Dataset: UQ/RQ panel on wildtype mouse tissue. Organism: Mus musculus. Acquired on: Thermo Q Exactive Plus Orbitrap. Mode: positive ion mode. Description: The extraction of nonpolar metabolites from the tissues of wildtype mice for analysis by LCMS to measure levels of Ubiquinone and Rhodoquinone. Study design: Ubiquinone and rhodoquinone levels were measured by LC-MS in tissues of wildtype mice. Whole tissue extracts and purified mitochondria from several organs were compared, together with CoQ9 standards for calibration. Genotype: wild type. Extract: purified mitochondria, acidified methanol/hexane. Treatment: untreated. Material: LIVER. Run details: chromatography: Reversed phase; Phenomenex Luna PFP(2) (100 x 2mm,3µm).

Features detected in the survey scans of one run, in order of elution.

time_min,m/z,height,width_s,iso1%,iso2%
8.77,787.6,1.5e4,1,-,-
8.77,610.6,3.9e4,1,-,-
8.78,630.6,2.0e4,2,-,-
8.78,656.5,1.4e4,1,67,-
8.78,716.5,2.3e4,2,-,-
8.78,744.6,1.3e4,2,-,-
8.78,696.6,3.8e4,9,54,-
8.78,638.6,2.4e4,2,-,-
8.78,686.4,3.2e4,5,-,-
8.78,672.5,2.8e4,2,-,-
8.78,631.5,2.4e4,2,-,-
8.78,640.6,2.3e4,2,-,-
8.78,962.9,1.4e4,2,-,-
8.79,655.6,1.3e4,3,-,-
8.79,628.5,3.1e4,0,-,-
8.79,603.5,9.0e4,1,-,-
8.79,612.6,6.5e4,2,-,-
8.79,611.6,1.9e4,2,-,-
8.79,744.6,1.7e4,3,-,-
8.80,616.6,3.9e4,2,-,-
8.80,632.6,1.5e4,1,-,-
8.80,717.6,1.3e4,6,-,-
8.80,668.6,5.2e4,3,-,-
8.80,908.7,2.1e4,1,-,-
8.80,644.5,4.0e4,2,-,-
8.80,766.5,3.5e4,10,-,-
8.80,639.6,1.5e4,3,-,-
8.80,857.7,1.3e4,2,-,-
8.81,641.4,3.2e4,1,-,-
8.81,611.6,1.9e4,3,-,-
8.81,640.6,2.4e4,2,-,-
8.81,641.4,4.6e4,1,-,-
8.81,624.6,1.3e4,6,-,-
8.82,638.6,2.6e4,2,-,-
8.82,716.5,2.1e4,1,-,-
8.82,667.6,1.5e4,3,-,-
8.82,612.6,5.6e4,1,-,-
8.82,640.6,2.7e4,3,-,-
8.82,629.5,1.6e4,1,-,-
8.83,603.5,1.0e5,1,-,-
